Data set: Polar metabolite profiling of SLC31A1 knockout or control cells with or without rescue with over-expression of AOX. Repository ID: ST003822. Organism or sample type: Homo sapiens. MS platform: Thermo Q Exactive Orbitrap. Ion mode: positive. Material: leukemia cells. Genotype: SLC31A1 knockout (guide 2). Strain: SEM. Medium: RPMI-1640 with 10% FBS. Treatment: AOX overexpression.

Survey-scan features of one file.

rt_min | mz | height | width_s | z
10.18 | 84.064 | 4.0e4 | 39 | -
10.18 | 290.050 | 3.9e4 | 8 | -
10.18 | 207.124 | 3.7e4 | 15 | -
10.21 | 264.071 | 2.0e5 | 23 | -
10.21 | 236.076 | 1.1e5 | 49 | -
10.21 | 332.060 | 7.7e4 | 59 | -
10.21 | 390.063 | 7.2e4 | 35 | -
10.21 | 158.165 | 3.9e4 | 26 | -
10.21 | 227.184 | 3.0e4 | 8 | -
10.23 | 401.070 | 1.5e5 | 26 | -
10.23 | 353.107 | 1.1e5 | 36 | -
10.23 | 418.096 | 6.8e4 | 94 | -
10.23 | 262.103 | 6.8e4 | 30 | -
10.23 | 250.056 | 5.5e4 | 20 | -
10.23 | 452.321 | 4.1e4 | 449 | -
10.26 | 221.077 | 1.7e5 | 12 | -
10.26 | 529.082 | 6.9e4 | 29 | -
10.26 | 388.143 | 5.9e4 | 30 | -
10.26 | 201.051 | 4.4e4 | 8 | -
10.26 | 142.026 | 3.4e4 | 9 | -
10.28 | 266.087 | 2.7e5 | 73 | 1
10.28 | 433.094 | 2.0e5 | 43 | -
10.28 | 207.061 | 5.1e4 | 17 | -
10.28 | 402.123 | 3.7e4 | 14 | -
10.31 | 314.108 | 2.3e5 | 43 | -
10.31 | 335.096 | 9.4e4 | 35 | -
10.31 | 488.002 | 3.7e4 | 12 | -
10.33 | 368.080 | 9.8e4 | 54 | -
10.33 | 172.024 | 8.2e4 | 27 | -
10.33 | 482.113 | 8.1e4 | 20 | -
10.33 | 284.097 | 5.8e4 | 70 | -
10.33 | 163.071 | 4.0e4 | 18 | -
10.33 | 150.998 | 3.6e4 | 11 | -
10.33 | 154.098 | 3.3e4 | 9 | -
10.33 | 507.101 | 3.2e4 | 12 | -
10.33 | 538.140 | 3.1e4 | 11 | -
10.36 | 324.058 | 3.3e5 | 12 | -
10.36 | 390.102 | 1.1e5 | 50 | -
10.36 | 112.050 | 5.2e4 | 9 | -
10.36 | 110.060 | 3.8e4 | 21 | -
10.36 | 584.144 | 3.1e4 | 17 | -
10.38 | 314.074 | 1.0e5 | 15 | -
10.38 | 248.087 | 7.0e4 | 15 | -
10.38 | 868.131 | 6.6e4 | 11 | -
10.38 | 340.122 | 3.5e4 | 23 | -
10.41 | 357.054 | 5.5e4 | 8 | -
10.41 | 485.053 | 5.0e4 | 12 | -
10.41 | 140.034 | 4.0e4 | 29 | -
10.41 | 176.092 | 3.7e4 | 24 | -
10.43 | 319.063 | 2.2e5 | 61 | -
10.43 | 463.071 | 1.7e5 | 18 | -
10.43 | 319.076 | 1.7e5 | 23 | -
10.43 | 484.128 | 1.2e5 | 21 | -
10.43 | 447.073 | 9.9e4 | 100 | -
10.43 | 243.026 | 8.8e4 | 15 | -
10.43 | 283.018 | 6.6e4 | 14 | -
10.43 | 385.086 | 5.3e4 | 14 | -
10.43 | 158.045 | 3.6e4 | 23 | -
10.46 | 369.052 | 3.7e5 | 14 | 1
10.46 | 339.102 | 2.4e5 | 49 | -
10.46 | 345.042 | 1.9e5 | 15 | -
10.46 | 408.112 | 1.9e5 | 41 | -
10.46 | 442.118 | 1.6e5 | 58 | 1
10.46 | 273.072 | 1.2e5 | 17 | -
10.46 | 489.084 | 1.2e5 | 17 | -
10.46 | 440.102 | 9.2e4 | 30 | -
10.46 | 378.101 | 8.6e4 | 71 | -
10.46 | 385.026 | 6.1e4 | 9 | -
10.46 | 290.145 | 4.3e4 | 8 | -
10.46 | 304.102 | 3.9e4 | 15 | -
10.46 | 245.027 | 3.7e4 | 8 | -
10.46 | 322.112 | 3.7e4 | 8 | -
10.46 | 429.061 | 3.7e4 | 29 | -
10.46 | 143.082 | 3.5e4 | 23 | -
10.49 | 223.075 | 2.5e5 | 12 | -
10.49 | 431.078 | 1.8e5 | 33 | -
10.49 | 317.047 | 1.2e5 | 27 | -
10.49 | 386.093 | 6.7e4 | 26 | -
10.49 | 455.120 | 3.9e4 | 18 | -
10.51 | 227.055 | 2.5e5 | 15 | -
10.51 | 285.071 | 9.3e4 | 32 | -
10.51 | 195.076 | 8.1e4 | 80 | -
10.51 | 363.032 | 7.7e4 | 15 | -
10.51 | 453.085 | 4.8e4 | 21 | -
10.51 | 326.048 | 4.4e4 | 11 | -
10.51 | 152.071 | 4.2e4 | 30 | -
10.51 | 505.118 | 3.7e4 | 24 | -
10.54 | 318.092 | 3.1e5 | 14 | -
10.54 | 367.097 | 2.2e5 | 62 | 1
10.54 | 370.133 | 1.6e5 | 14 | -
10.54 | 184.049 | 1.6e5 | 15 | -
10.54 | 415.084 | 1.0e5 | 21 | -
10.54 | 360.053 | 9.2e4 | 17 | -
10.54 | 377.070 | 6.9e4 | 102 | -
10.54 | 476.114 | 6.9e4 | 15 | -
10.54 | 540.156 | 5.8e4 | 32 | -
10.54 | 389.129 | 5.4e4 | 6 | -
10.54 | 618.146 | 5.3e4 | 21 | -
10.54 | 399.103 | 5.2e4 | 30 | -
10.54 | 404.059 | 4.4e4 | 11 | -
